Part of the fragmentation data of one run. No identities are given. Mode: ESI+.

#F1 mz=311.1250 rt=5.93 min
mz = { 311.1245,142.9364,294.2240,109.0966,186.1037,255.2432,273.1797,309.1171,270.0995,273.1140,291.2020,191.1360,295.2338,309.1661,124.0808,278.2161,274.1774,288.2478,92.8844,233.1932,247.1178,293.2125,257.2153,275.2033,260.0063,291.1578,247.2054,193.1915 };
intensity = { 100,36,25,24,24,24,22,22,21,21,21,21,21,21,20,20,20,19,17,17,17,17,17,17,16,16,15,12 };

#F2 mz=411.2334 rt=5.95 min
mz = { 411.2350,301.1714,165.9787,344.1399,409.0913,381.2400,283.9788,171.0972,379.2529,213.1287,291.2290,297.1793,312.3025,409.1815,249.0644,409.2492,367.9353,373.9074,375.2364,409.3029,293.1444,365.1346,284.1667,319.7467,233.0776,315.0767,397.2003,389.2012 };
intensity = { 100,14,10,10,9,9,9,9,9,8,8,8,7,6,6,6,6,6,6,6,5,5,5,5,5,5,5,5 };

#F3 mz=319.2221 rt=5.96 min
mz = { 319.2203,317.3222,171.1206,301.2120,280.2747,299.1589,138.9240,301.1896,276.1582,149.0585,191.1028,316.3251,151.0381,264.2403,121.1057,239.2190,183.0131,253.8237,317.1681,207.0991,317.1327,263.2319,113.9346,209.1147,317.1929,202.1849,217.1984 };
intensity = { 100,64,39,39,36,36,34,34,33,31,30,29,27,27,26,26,24,24,24,22,21,19,18,17,15,4,4 };

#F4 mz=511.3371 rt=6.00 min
mz = { 511.3426,453.2211,427.1296,210.9463,376.1699,311.2516,352.8862,315.1614,397.3080,409.8627,460.2223,490.2435,217.1631,240.1526,509.3040,263.1478,310.1115,370.0342,455.2530,393.2086,415.2110,320.9685,337.2078,228.2020,445.8027,477.3121,399.0594,468.2587 };
intensity = { 100,58,57,53,53,49,48,46,46,46,46,46,44,44,42,41,41,41,41,40,40,39,39,38,38,38,37,37 };

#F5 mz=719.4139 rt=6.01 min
mz = { 719.4186,717.3970,470.3369,580.2930,123.1203,349.2093,167.0882,237.1548,227.2199,130.1636,716.3933,179.0791,630.2776,407.2423,512.3362,283.1506,405.2580,611.3049,656.2838,211.1053,91.0539,445.2397,683.4660,690.2837,698.0972,329.9377,484.2598,163.0734 };
intensity = { 100,79,72,72,71,71,67,65,59,56,56,55,54,51,51,50,50,50,50,49,47,46,46,46,46,45,44,42 };

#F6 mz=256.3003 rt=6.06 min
mz = { 221.1900,203.1797,174.8930,232.0275,254.1759,211.1228,228.8430,191.1717,237.1855,256.3043,211.2009,223.8782,156.0967,177.9623,239.2037,188.9957,239.2776,254.1981 };
intensity = { 100,81,55,53,39,35,35,32,32,32,31,29,28,27,27,19,19,16 };

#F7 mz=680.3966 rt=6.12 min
mz = { 680.4012,337.1011,549.3749,678.1592,496.2823,106.0498,664.0063,451.2576,184.0743,645.4942,671.8248,285.1642,365.1898,526.3154,665.3788,427.3028,677.9211,662.3712,678.7347,660.7023,261.9516,357.1091,406.1243,676.8486,133.0891,665.4197,269.2105,332.2377 };
intensity = { 100,56,30,22,22,22,22,21,21,20,19,19,19,19,19,19,19,18,18,18,17,17,17,17,17,17,16,16 };

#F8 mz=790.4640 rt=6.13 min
mz = { 790.4575,787.9580,788.4362,788.4777,764.8015,786.8987,146.0510,255.0430,89.0839,227.2051,724.9391,553.2817,725.0947,766.8780,490.2573,724.6231,185.1140,181.9700,640.8151,143.0741,771.4153,615.2240,634.3773,774.1873,788.8828,731.7664,787.8314,274.9591 };
intensity = { 100,31,24,21,20,19,19,18,18,17,17,17,17,17,16,16,16,15,15,15,15,14,14,14,14,14,14,14 };

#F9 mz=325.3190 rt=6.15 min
mz = { 325.3211,141.0979,151.1117,308.3130,218.1177,212.1885,194.1219,281.2956,286.2847,267.2646,309.2083,169.1193,296.2882,239.1239,282.2979,285.2698,107.0812,219.2126,209.1898,168.1449,277.1782,97.0760,212.1334,302.9545,293.2913,323.2158,215.0422,287.2260 };
intensity = { 100,45,28,28,25,24,23,22,20,19,19,19,19,18,18,17,16,16,16,15,15,14,14,14,14,10,10,8 };

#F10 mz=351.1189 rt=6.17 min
mz = { 351.1205,349.2357,299.2727,121.0598,234.2338,229.1172,296.1579,252.8798,271.1702,184.0810,186.1038,349.3659,309.1556,335.2628,349.1761,216.0029,276.2047,335.2957 };
intensity = { 100,12,12,11,11,9,8,8,7,7,7,7,6,6,6,5,4,4 };

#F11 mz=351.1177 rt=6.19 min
mz = { 273.1205,295.1551,221.0728,254.1568,255.1128,349.2294,317.2072,263.1448,151.1140,152.0992,334.1995,304.1992,183.1128,307.2722,147.0509,181.0824,322.1216,349.1962,271.8621,340.7809 };
intensity = { 100,100,94,94,94,92,86,84,80,80,74,70,68,68,64,64,60,52,24,12 };

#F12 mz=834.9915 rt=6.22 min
mz = { 834.9868,768.4312,768.9138,831.9907,832.4888,807.9899,449.2673,519.1742,477.2853,417.2122,831.4127,153.0700,351.2052,227.1296,446.3947,628.3494,825.9437,212.0661,295.1578,374.3225,830.5197,830.6924,552.9620,725.4359,720.2827,832.9821,241.0753,653.3187 };
intensity = { 100,70,58,55,52,51,39,39,39,36,36,35,35,33,33,33,33,33,33,32,32,32,31,31,30,30,29,29 };

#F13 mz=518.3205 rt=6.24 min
mz = { 518.3196,507.4950,404.2683,139.1115,264.2431,459.2509,315.0903,175.1127,236.9828,351.1306,460.2604,463.1982,104.1065,383.1460,162.0910,163.1087,231.2636,189.1294,337.0940,516.3799,249.1708,374.1916,227.1934,339.2737,456.2975,500.3411,326.3102,515.3054 };
intensity = { 100,40,37,35,34,34,33,32,32,31,30,29,29,29,26,26,25,24,24,24,23,23,22,21,21,21,20,20 };

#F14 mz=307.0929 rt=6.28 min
mz = { 307.0909,125.0917,191.0370,140.1091,164.0664,288.0993,169.0779,247.1179,292.1709,304.6752,171.9811,289.1916,245.0666,268.1732,291.1920,305.2067,163.0762,209.0229,194.0779,193.0699,239.0931,305.1618,205.1249,80.0687,293.2368 };
intensity = { 100,60,41,37,36,33,33,33,33,30,29,27,27,27,25,25,23,23,22,21,20,20,16,10,4 };

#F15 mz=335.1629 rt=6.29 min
mz = { 253.2150,241.2275,144.8892,133.8272,291.2090,191.1829,164.8500,254.2195,264.1954,219.1507,333.1527,300.0481,279.1100,181.9674,284.3281,321.3150,127.9753,254.8429,333.3380,272.9004,294.3625 };
intensity = { 100,40,32,29,27,25,24,24,23,21,20,20,19,16,15,14,12,10,9,4,4 };

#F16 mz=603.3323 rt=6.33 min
mz = { 603.3345,149.0587,449.1717,486.9447,576.8279,437.6964,570.2453,95.9205,291.1901,414.2591,553.3195,193.0395,564.4142,593.7478,522.2597,141.0979,532.2087,161.1300,586.8280,587.3054,271.0393,592.4827,563.2563,315.1301,601.4254,441.9582,598.7390,561.6562 };
intensity = { 100,16,16,14,14,14,14,13,13,12,12,12,12,12,11,11,11,11,11,11,10,10,10,10,10,10,10,9 };

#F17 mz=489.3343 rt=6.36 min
mz = { 489.3397,410.2021,146.1546,331.1724,487.2788,183.1023,209.1093,358.0956,201.1705,351.1356,365.1388,467.6956,162.1372,387.0414,451.2919,254.2524,245.1290,218.9476,228.1574,236.1754,469.3284,487.3855,165.0878,217.1079,228.1243,232.1097,363.1527,192.1750 };
intensity = { 100,35,29,29,29,29,29,29,28,26,26,26,25,25,24,24,23,22,22,22,22,22,22,22,22,21,21,21 };

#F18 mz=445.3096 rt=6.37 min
mz = { 445.3109,227.1784,362.1104,386.7008,257.1294,443.1936,109.0552,169.1116,241.0731,180.0957,333.2074,175.0144,201.1479,415.7271,203.1814,331.0492,382.1973,426.7110,430.3243,328.2810,399.0802,114.9056,261.1858,378.2581,443.0679,147.1162,289.2256,406.1328 };
intensity = { 100,31,30,28,28,27,27,27,27,26,26,26,24,24,23,23,23,22,22,21,21,20,19,19,17,16,16,15 };

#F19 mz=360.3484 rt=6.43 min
mz = { 353.1888,222.0858,326.0517,298.0339,223.0330,340.1488,324.3181,329.6844,351.1905,296.3184,105.0313,158.9667,343.1507,241.1064,303.2310,341.2572,358.1548,164.0788,226.9498,337.1856,343.2466,294.1093,353.1290,284.3006,290.1970,195.8616 };
intensity = { 100,96,96,94,91,89,87,87,87,81,80,80,78,76,72,72,72,70,65,63,61,59,56,44,35,9 };

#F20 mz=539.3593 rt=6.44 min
mz = { 173.0970,537.2955,245.1524,524.7814,350.2252,479.2879,527.2833,361.9693,505.7885,525.3013,452.7505,167.1112,313.2032,519.1383,161.0918,323.2146,185.1543,519.5012,193.1137,307.1740,386.2106,507.6747,454.0007,163.1063,354.2482,226.9528,409.2220,519.9912 };
intensity = { 100,91,84,80,79,74,73,71,71,71,70,69,69,69,67,67,66,66,63,63,63,63,61,59,59,57,57,57 };

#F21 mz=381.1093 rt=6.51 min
mz = { 381.1080,299.2480,202.1309,259.0343,307.0903,265.2374,298.2401,321.2072,343.1691,187.0985,379.1555,213.1487,297.2750,297.2338 };
intensity = { 100,60,43,43,40,39,37,33,32,27,25,21,20,18 };

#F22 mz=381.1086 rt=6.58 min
mz = { 381.1057,334.1454,233.0871,186.2289,357.2224,347.1637,379.2885,260.1736,158.1127,263.0580,352.1807,259.2370,304.2170,361.2739,378.4014,296.1137,378.2504,203.1004,357.9751 };
intensity = { 100,52,48,45,43,42,42,37,35,34,33,30,29,29,25,24,21,6,6 };

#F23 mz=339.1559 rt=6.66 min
mz = { 339.1589,337.1029,142.9407,114.0941,248.2110,227.1992,100.0714,206.0466,329.8947,163.0965,295.7745,274.3127,280.8117,95.0860,221.1185,144.9347,324.3224,245.8149,263.2063,163.0736,337.2082,245.2348,323.2480,209.9187,337.3617 };
intensity = { 100,25,24,15,15,12,12,11,11,11,11,11,11,10,10,9,9,8,8,8,8,8,7,2,2 };

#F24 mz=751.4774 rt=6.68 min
mz = { 751.4844,699.7235,161.9596,255.1859,734.4444,724.4032,251.0410,453.2383,153.0875,748.4332,375.2173,637.4386,236.1812,703.2660,305.2519,397.1377,632.3333,713.4206,398.1537,494.3242,551.3120,732.8756,255.2201,561.3585,717.4349,733.4523,296.1920,738.4900 };
intensity = { 100,16,14,14,14,13,13,12,12,12,11,11,11,11,11,10,10,10,10,10,10,10,10,10,10,10,10,10 };

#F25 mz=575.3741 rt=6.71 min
mz = { 575.3749,573.3254,542.3574,301.1356,555.3900,298.2473,531.1524,233.0715,371.2566,279.1263,515.4404,250.1461,475.6825,499.9822,299.1952,467.3419,476.2474,105.0702,423.2595,501.3048,573.6478,513.3640,573.8290,137.0420,529.5206,331.1862,393.1810,397.2168 };
intensity = { 100,12,9,9,9,9,9,8,8,8,8,8,7,7,7,7,7,7,7,7,7,7,7,7,7,6,6,6 };

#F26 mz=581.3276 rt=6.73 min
mz = { 581.3301,367.1143,491.1334,551.7271,469.3569,559.3314,257.2466,406.7613,301.1652,578.3502,511.2097,560.3486,579.3381,301.1346,309.2493,365.1340,394.2348,391.3001,318.2105,345.1960,314.3664,213.0643,255.2299,305.1783,511.3717,578.4237,166.8025,302.1435 };
intensity = { 100,15,12,12,12,12,11,11,11,11,10,10,10,10,10,10,10,9,9,9,9,8,8,8,8,8,8,8 };

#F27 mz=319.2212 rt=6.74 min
mz = { 319.2225,317.1988,265.1951,317.1605,137.0089,258.2468,175.0532,316.7600,315.7336 };
intensity = { 100,13,11,10,10,8,8,5,3 };

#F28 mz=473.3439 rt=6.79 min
mz = { 473.3445,407.1516,153.0235,109.0654,349.1500,155.1036,152.8930,455.3509,209.1032,454.7947,383.1740,298.1614,339.2505,457.3322,133.0844,95.0491,377.3290,237.2284,471.2767,438.3374,468.8448,471.3434,99.0465,278.0302,289.6890,327.2859,411.9973,375.2172 };
intensity = { 100,33,32,31,31,31,30,29,29,29,26,25,25,24,23,23,23,22,22,22,21,21,21,21,20,17,17,16 };

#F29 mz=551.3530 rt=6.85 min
mz = { 551.3562,465.2425,549.3374,288.1393,232.1298,155.0985,549.3807,223.1490,536.3987,111.0635,347.2110,495.7142,110.0694,451.3500,133.0866,287.1392,381.1504,467.2426,140.0876,303.1445,425.2434,519.3307,128.0493,302.2926,515.3723,274.1671,318.1718,459.2491 };
intensity = { 100,15,10,6,6,6,6,5,5,5,5,5,5,5,4,4,4,4,4,4,4,4,4,4,4,4,4,4 };

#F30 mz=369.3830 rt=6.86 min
mz = { 369.3817,324.3214,325.3336,334.0609,351.1832,135.0385,225.0499,314.8610,171.0346,307.9315,135.1079,136.9860,367.2534,285.1336,227.0518,163.0632,326.9329,325.1575,338.4112,348.1797,109.0965,187.0877,245.0443,264.8001,324.4007,355.2155,108.9655,366.9965 };
intensity = { 100,33,18,11,10,8,8,8,8,8,7,7,7,7,7,7,7,7,7,7,6,6,6,6,6,6,6,6 };

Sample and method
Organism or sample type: Homo sapiens
Acquired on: maXis
This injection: material: skin swab; clinical group: healthy; extract: ethanol-water (1:1); method: electrospray ionization (positive), C18 reverse phase, maXis Impact
Study: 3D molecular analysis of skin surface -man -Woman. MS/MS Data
